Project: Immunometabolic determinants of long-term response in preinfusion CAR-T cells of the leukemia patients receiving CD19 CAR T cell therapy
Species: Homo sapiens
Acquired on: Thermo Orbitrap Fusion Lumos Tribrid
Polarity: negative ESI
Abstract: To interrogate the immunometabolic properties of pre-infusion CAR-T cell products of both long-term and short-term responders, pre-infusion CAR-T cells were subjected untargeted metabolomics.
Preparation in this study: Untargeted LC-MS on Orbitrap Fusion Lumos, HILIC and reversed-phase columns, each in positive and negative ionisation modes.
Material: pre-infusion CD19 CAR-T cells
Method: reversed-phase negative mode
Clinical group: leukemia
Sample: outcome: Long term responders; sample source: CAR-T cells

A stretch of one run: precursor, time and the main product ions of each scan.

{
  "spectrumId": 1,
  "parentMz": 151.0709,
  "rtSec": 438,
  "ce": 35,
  "masses": [88.0667, 106.0772, 151.0703, 86.0510, 109.0404, 107.0498, 85.0725, 133.0594, 123.0560, 138.8931, 129.8629],
  "heights": [100, 99, 40, 28, 4, 3, 2, 2, 2, 2, 2]
}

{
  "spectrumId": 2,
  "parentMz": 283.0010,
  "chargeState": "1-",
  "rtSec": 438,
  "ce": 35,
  "masses": [222.9816, 242.9875, 194.9868, 262.9939, 166.9917, 283.0000, 128.9952, 178.9921, 156.9901, 214.9928, 116.9952, 198.9982, 243.0015, 202.9922, 263.0093, 216.9888, 254.9860, 183.0058, 144.9902, 176.9962, 149.1387, 132.9901, 117.0046, 59.9680],
  "heights": [100, 93, 92, 71, 69, 63, 58, 54, 44, 40, 37, 26, 23, 20, 19, 18, 17, 16, 16, 14, 13, 12, 11, 10]
}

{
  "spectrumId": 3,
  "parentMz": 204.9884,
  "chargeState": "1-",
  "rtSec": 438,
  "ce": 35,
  "masses": [204.9889, 116.9954, 164.9962, 68.9954, 144.9907, 185.0027, 92.9954, 135.0056, 154.9925, 90.9986, 137.0014, 128.9553, 128.9951, 64.0830, 67.0299],
  "heights": [100, 76, 34, 23, 19, 18, 10, 10, 10, 9, 9, 8, 8, 7, 6]
}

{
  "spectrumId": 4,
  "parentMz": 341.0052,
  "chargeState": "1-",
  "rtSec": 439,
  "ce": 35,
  "masses": [216.9886, 236.9953, 257.0013, 280.9845, 300.9911, 166.9919, 341.0036, 260.9784, 232.9837, 320.9969, 252.9888, 92.9954, 254.9851, 214.9928, 194.9875, 233.0030, 281.0029, 170.9868, 272.9779, 251.3064, 272.9969, 256.9878, 198.7744, 192.9883, 240.9918, 212.9963, 161.9824, 242.9394],
  "heights": [100, 54, 12, 8, 7, 6, 6, 5, 5, 4, 4, 3, 3, 3, 3, 3, 3, 2, 2, 2, 2, 2, 2, 2, 2, 2, 2, 1]
}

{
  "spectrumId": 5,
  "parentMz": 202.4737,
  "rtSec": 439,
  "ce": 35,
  "masses": [116.9954, 182.9870, 154.9922, 116.9282, 132.9902, 135.0052, 108.9905, 114.9484, 162.8359],
  "heights": [100, 74, 43, 16, 11, 8, 8, 8, 7]
}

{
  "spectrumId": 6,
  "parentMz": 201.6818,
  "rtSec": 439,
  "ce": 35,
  "masses": [161.0018, 116.9283, 132.9903, 140.9953, 180.9914, 152.9961, 181.1512, 77.0586, 59.0135, 82.0115],
  "heights": [100, 98, 68, 66, 64, 56, 55, 49, 48, 43]
}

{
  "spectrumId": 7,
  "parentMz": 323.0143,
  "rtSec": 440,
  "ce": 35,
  "masses": [198.9984, 178.9922, 219.0044, 239.0110, 242.9878, 283.0000, 303.0063, 282.9809, 323.0136, 214.9926, 262.9938, 192.9896, 216.9888, 302.9880, 222.9819, 194.9872, 234.9988, 166.9918, 92.9955, 259.0176, 234.9823, 128.9964, 68.9953, 206.9858, 254.9879, 263.0115, 69.0786, 164.9420],
  "heights": [100, 90, 89, 31, 26, 24, 20, 20, 18, 18, 18, 16, 13, 12, 10, 10, 10, 10, 10, 8, 7, 6, 6, 6, 5, 5, 5, 5]
}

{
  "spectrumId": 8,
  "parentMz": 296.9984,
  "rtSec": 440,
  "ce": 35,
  "masses": [183.0117, 184.0195, 112.9853, 68.9955, 94.9948, 256.9835, 144.9915, 276.9900, 296.9966, 228.9889, 216.9909, 257.0028, 188.9969, 149.0092, 92.9956, 236.9971, 79.9572, 140.9955, 233.1912, 197.0275, 209.0023, 277.0078, 213.0143, 116.9956, 168.9907, 142.9925, 264.9842, 226.9944],
  "heights": [100, 57, 18, 15, 12, 12, 9, 9, 8, 7, 6, 5, 5, 5, 4, 4, 3, 3, 3, 3, 3, 3, 2, 2, 2, 2, 2, 2]
}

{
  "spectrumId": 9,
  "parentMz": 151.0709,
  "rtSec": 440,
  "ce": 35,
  "masses": [88.0667, 106.0773, 151.0704, 86.0510, 133.0599, 107.0502, 76.0065, 147.1273, 75.0014, 123.0560, 83.0248, 105.9902, 66.0588],
  "heights": [100, 96, 39, 31, 4, 3, 2, 2, 2, 2, 2, 2, 2]
}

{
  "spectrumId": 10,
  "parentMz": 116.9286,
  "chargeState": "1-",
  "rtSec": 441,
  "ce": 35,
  "masses": [99.9255, 116.9282, 73.0292, 90.0095, 59.0135, 99.0083, 66.9988, 89.0144, 65.0143, 71.0503, 74.0245, 75.0085, 86.0451],
  "heights": [100, 86, 28, 7, 3, 3, 2, 1, 1, 1, 1, 1, 1]
}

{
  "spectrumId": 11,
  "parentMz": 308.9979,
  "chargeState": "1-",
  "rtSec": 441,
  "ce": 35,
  "masses": [204.9888, 224.9951, 248.9973, 245.0014, 308.9980, 268.9840, 288.9907, 240.9893, 228.9905, 154.9923, 200.9969, 116.9955, 248.9788, 289.0092, 269.0031, 182.9867, 96.9597, 152.9960, 221.0022, 260.9950, 242.9864, 96.8576, 220.7882, 128.9957],
  "heights": [100, 41, 10, 9, 8, 8, 7, 7, 5, 5, 5, 4, 4, 4, 4, 4, 3, 3, 3, 3, 2, 2, 2, 2]
}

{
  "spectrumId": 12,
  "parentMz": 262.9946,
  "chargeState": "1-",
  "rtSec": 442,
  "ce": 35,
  "masses": [242.9866, 194.9868, 262.9936, 222.9815, 128.9954, 222.9984, 166.9919, 116.9952, 202.9920, 243.0050, 178.9922, 156.9902, 214.9934, 203.0120, 183.0055, 132.9906, 182.9874, 152.9966, 223.0186, 179.0122, 164.9964, 104.9955, 154.9922, 146.9870, 104.9287, 159.0851, 86.1029, 59.8883],
  "heights": [100, 54, 48, 47, 37, 27, 26, 25, 23, 18, 17, 14, 14, 10, 10, 10, 9, 9, 9, 8, 7, 7, 7, 6, 6, 6, 6, 6]
}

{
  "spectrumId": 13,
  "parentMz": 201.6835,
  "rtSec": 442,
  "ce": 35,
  "masses": [116.9284, 161.0014, 132.9905, 181.0076, 140.9957, 172.2149, 86.9678, 56.0479, 97.0695],
  "heights": [100, 82, 59, 57, 54, 44, 36, 33, 33]
}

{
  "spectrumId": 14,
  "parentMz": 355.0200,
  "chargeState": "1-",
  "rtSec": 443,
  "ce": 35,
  "masses": [210.9980, 231.0044, 190.9921, 251.0107, 204.9888, 206.9870, 254.9877, 271.0167, 295.0002, 274.9934, 270.9805, 92.9954, 355.0202, 226.9927, 140.9951, 234.9824, 315.0060, 266.9877, 314.9883, 294.9819, 334.9931, 246.9998, 154.9926, 224.9959, 112.9851, 297.1517, 246.9809, 181.0077],
  "heights": [100, 83, 77, 32, 19, 16, 10, 10, 10, 9, 9, 9, 9, 8, 8, 8, 7, 7, 7, 7, 6, 6, 6, 6, 6, 5, 5, 5]
}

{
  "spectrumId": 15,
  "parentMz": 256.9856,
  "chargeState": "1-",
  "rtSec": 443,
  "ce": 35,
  "masses": [256.9846, 216.9889, 108.9903, 92.9953, 236.9786, 170.9867, 236.9959, 142.9920, 192.9888, 208.9834, 158.9869, 130.9921, 140.9954, 180.9888, 161.0016, 197.0023, 209.0021, 168.9897, 188.9964, 104.9956, 152.9966, 116.9281, 131.0215, 193.0067, 132.9901, 221.8412, 196.9846, 187.1116],
  "heights": [100, 92, 61, 56, 50, 49, 44, 42, 41, 23, 19, 16, 15, 12, 11, 11, 10, 10, 9, 8, 6, 6, 6, 5, 5, 5, 5, 5]
}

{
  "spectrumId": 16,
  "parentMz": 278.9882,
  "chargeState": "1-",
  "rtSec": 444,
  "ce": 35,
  "masses": [192.9887, 238.9931, 218.9866, 190.9919, 258.9994, 258.9804, 142.9919, 278.9876, 180.9890, 92.9953, 162.9982, 116.9952, 112.9851, 230.9869, 210.9981, 132.9903, 68.9954, 96.9597, 194.9867, 130.9921, 199.0005, 145.0078, 231.0045, 182.9867, 140.9953, 152.9953, 166.9918, 168.9904],
  "heights": [100, 52, 46, 45, 34, 31, 28, 26, 25, 23, 21, 18, 17, 15, 15, 14, 14, 14, 13, 11, 9, 9, 8, 8, 8, 8, 7, 6]
}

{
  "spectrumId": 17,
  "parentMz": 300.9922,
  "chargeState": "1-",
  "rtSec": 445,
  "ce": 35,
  "masses": [232.9835, 260.9781, 300.9908, 280.9841, 166.9918, 116.9953, 204.9884, 194.9867, 216.9884, 197.0023, 240.9894, 144.9903, 281.0025, 128.9954, 252.9896, 164.9963, 260.9954, 221.0018, 212.9966, 200.9960, 217.0082, 214.9929, 176.9961, 241.0086, 132.9903, 236.9949, 108.9904, 170.9871],
  "heights": [100, 89, 55, 54, 50, 49, 47, 39, 38, 25, 22, 19, 19, 19, 16, 16, 16, 16, 15, 14, 14, 14, 14, 14, 12, 11, 11, 10]
}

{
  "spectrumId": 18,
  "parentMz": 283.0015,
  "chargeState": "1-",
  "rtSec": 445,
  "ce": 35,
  "masses": [194.9870, 242.9877, 222.9815, 282.9999, 262.9939, 166.9920, 128.9952, 214.9930, 178.9922, 116.9953, 156.9902, 198.9982, 132.9902, 202.9922, 222.9993, 216.9888, 254.9839, 263.0109, 243.0045, 219.0045, 154.9926, 176.9964, 68.9955, 92.9953, 104.9953, 234.9989, 197.0031, 99.0047],
  "heights": [100, 92, 79, 78, 67, 50, 48, 45, 43, 32, 31, 26, 25, 25, 23, 22, 19, 19, 19, 16, 14, 12, 11, 11, 11, 10, 10, 10]
}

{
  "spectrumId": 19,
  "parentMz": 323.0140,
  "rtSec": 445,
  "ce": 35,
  "masses": [198.9983, 178.9921, 219.0043, 282.9810, 262.9937, 282.9994, 216.9885, 214.9926, 239.0107, 192.9893, 323.0125, 242.9878, 194.9873, 303.0064, 222.9819, 254.9873, 234.9995, 166.9921, 116.9956, 234.9821, 68.9953, 238.9937, 128.9955, 112.9853, 206.9867, 262.9791, 164.9966, 217.0084],
  "heights": [100, 94, 76, 34, 34, 30, 29, 29, 25, 21, 21, 21, 20, 19, 15, 14, 13, 13, 12, 10, 10, 10, 9, 9, 9, 9, 9, 9]
}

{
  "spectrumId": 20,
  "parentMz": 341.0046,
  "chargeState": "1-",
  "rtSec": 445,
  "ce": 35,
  "masses": [216.9884, 236.9948, 257.0007, 280.9842, 232.9838, 341.0027, 252.9891, 166.9917, 300.9905, 260.9785, 240.9905, 320.9960, 186.9982, 214.9931, 260.9965, 128.9961, 194.9870, 116.9954, 207.0041, 212.9959, 204.9887, 270.9810, 254.9853, 233.0012, 182.9877, 300.9731, 277.0073, 272.9957],
  "heights": [100, 52, 15, 9, 8, 7, 6, 6, 6, 5, 5, 4, 4, 4, 3, 3, 3, 3, 3, 3, 3, 3, 3, 3, 2, 2, 2, 2]
}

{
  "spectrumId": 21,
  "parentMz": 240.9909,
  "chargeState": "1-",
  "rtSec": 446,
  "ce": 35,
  "masses": [154.9920, 220.9834, 192.9888, 240.9899, 200.9958, 116.9952, 108.9904, 137.0011, 152.9953, 173.0022, 180.9903, 92.9955, 157.0082, 104.9955, 142.9919, 94.9938],
  "heights": [100, 63, 38, 12, 3, 2, 2, 2, 2, 2, 2, 2, 1, 1, 1, 1]
}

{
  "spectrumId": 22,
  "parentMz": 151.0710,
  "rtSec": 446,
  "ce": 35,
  "masses": [106.0772, 88.0667, 151.0702, 86.0510, 133.0600, 109.0402, 83.0248, 144.1463, 107.0499, 130.9945, 60.9015, 58.0749, 133.9878, 77.9454, 73.0350],
  "heights": [100, 97, 37, 36, 4, 4, 4, 3, 2, 2, 2, 2, 2, 2, 2]
}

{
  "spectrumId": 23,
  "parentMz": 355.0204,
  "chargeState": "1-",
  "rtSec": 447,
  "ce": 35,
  "masses": [210.9982, 231.0046, 190.9923, 251.0109, 254.9878, 274.9939, 204.9890, 294.9816, 355.0201, 271.0172, 266.9872, 226.9931, 295.0000, 140.9953, 246.9992, 234.9822, 270.9804, 92.9954, 314.9884, 315.0071, 228.9889, 206.9872, 267.0056, 271.0000, 335.0138, 218.9871, 250.9950, 154.9924],
  "heights": [100, 87, 57, 31, 14, 12, 12, 11, 10, 10, 9, 9, 9, 8, 7, 7, 7, 7, 7, 7, 6, 6, 6, 6, 6, 5, 5, 5]
}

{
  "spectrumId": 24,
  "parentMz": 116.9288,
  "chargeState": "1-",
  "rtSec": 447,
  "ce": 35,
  "masses": [99.9254, 116.9281, 73.0292, 90.0095, 59.0135, 99.0083, 66.9987, 65.0142, 74.0245, 100.9255, 89.0143],
  "heights": [100, 75, 20, 5, 3, 2, 1, 1, 1, 1, 1]
}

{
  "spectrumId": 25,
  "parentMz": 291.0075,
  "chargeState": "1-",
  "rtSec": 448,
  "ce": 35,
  "masses": [186.9983, 166.9918, 116.9952, 202.9921, 250.9929, 291.0055, 230.9871, 174.9980, 270.9807, 204.9886, 207.0042, 154.9920, 270.9987, 222.9980, 210.9815, 92.9954, 183.0058, 210.9996, 194.9872, 222.9806, 108.9904, 161.0407, 250.9789, 152.9957, 79.0832],
  "heights": [100, 59, 49, 36, 35, 35, 35, 32, 31, 29, 25, 23, 23, 18, 17, 14, 12, 10, 10, 9, 8, 8, 8, 7, 6]
}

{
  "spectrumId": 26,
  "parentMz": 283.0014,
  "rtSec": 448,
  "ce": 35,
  "masses": [194.9870, 242.9879, 222.9818, 166.9920, 262.9940, 283.0001, 178.9919, 214.9930, 128.9954, 202.9922, 243.0048, 116.9953, 222.9983, 216.9889, 156.9903, 198.9982, 254.9857, 234.9989, 132.9902, 219.0041, 263.0100, 176.9962, 154.9922, 92.9952, 164.9962, 203.0124, 197.0031, 144.9900],
  "heights": [100, 64, 60, 58, 51, 47, 47, 39, 38, 32, 30, 27, 23, 22, 21, 18, 13, 13, 11, 11, 10, 10, 8, 8, 8, 8, 7, 7]
}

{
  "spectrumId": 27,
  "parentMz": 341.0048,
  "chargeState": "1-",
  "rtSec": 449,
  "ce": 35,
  "masses": [216.9886, 236.9952, 257.0014, 280.9843, 300.9907, 341.0035, 232.9838, 252.9893, 166.9920, 260.9970, 260.9784, 233.0026, 240.9910, 320.9978, 204.9893, 212.9969, 301.0094, 254.9861, 281.0019, 320.9785, 272.9963, 164.9963, 185.0016, 116.9956, 159.0687, 214.9931, 243.7263, 205.0080],
  "heights": [100, 70, 18, 10, 10, 8, 8, 7, 6, 6, 5, 5, 5, 5, 4, 4, 3, 3, 3, 3, 2, 2, 2, 2, 2, 2, 2, 2]
}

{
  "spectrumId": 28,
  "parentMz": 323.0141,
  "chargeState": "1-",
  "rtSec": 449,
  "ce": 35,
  "masses": [198.9981, 178.9919, 219.0041, 282.9808, 262.9935, 216.9883, 242.9875, 282.9989, 303.0059, 323.0129, 194.9869, 92.9953, 166.9919, 302.9873, 192.9885, 214.9922, 234.9983, 239.0109, 254.9865, 68.9953, 222.9815, 116.9954, 195.0051, 263.0114, 142.9922, 112.9852, 234.9829, 156.9903],
  "heights": [100, 90, 85, 59, 47, 45, 45, 34, 33, 30, 30, 27, 25, 25, 24, 24, 23, 22, 19, 15, 15, 14, 14, 13, 12, 12, 11, 11]
}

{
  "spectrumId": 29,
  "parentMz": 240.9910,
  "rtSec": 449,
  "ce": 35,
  "masses": [154.9923, 220.9839, 192.9892, 240.9904, 200.9966, 173.0015, 221.0029, 152.9955, 116.9955, 104.9956, 137.0018, 157.0077, 108.9904, 92.9953, 184.0007, 142.9923, 180.9912, 197.1548, 164.9962, 230.7573, 155.1208, 68.9955, 126.9528, 173.0454],
  "heights": [100, 61, 40, 16, 9, 9, 8, 8, 5, 4, 4, 4, 4, 3, 3, 3, 3, 3, 3, 2, 2, 2, 2, 2]
}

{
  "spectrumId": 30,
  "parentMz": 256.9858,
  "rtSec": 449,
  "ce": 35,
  "masses": [92.9953, 236.9787, 208.9836, 140.9963, 216.9892, 142.9921, 170.9868, 256.9846, 180.9890, 192.9889, 188.9965, 197.0026, 104.9953, 168.9899],
  "heights": [100, 29, 27, 20, 9, 9, 6, 5, 4, 2, 2, 1, 1, 1]
}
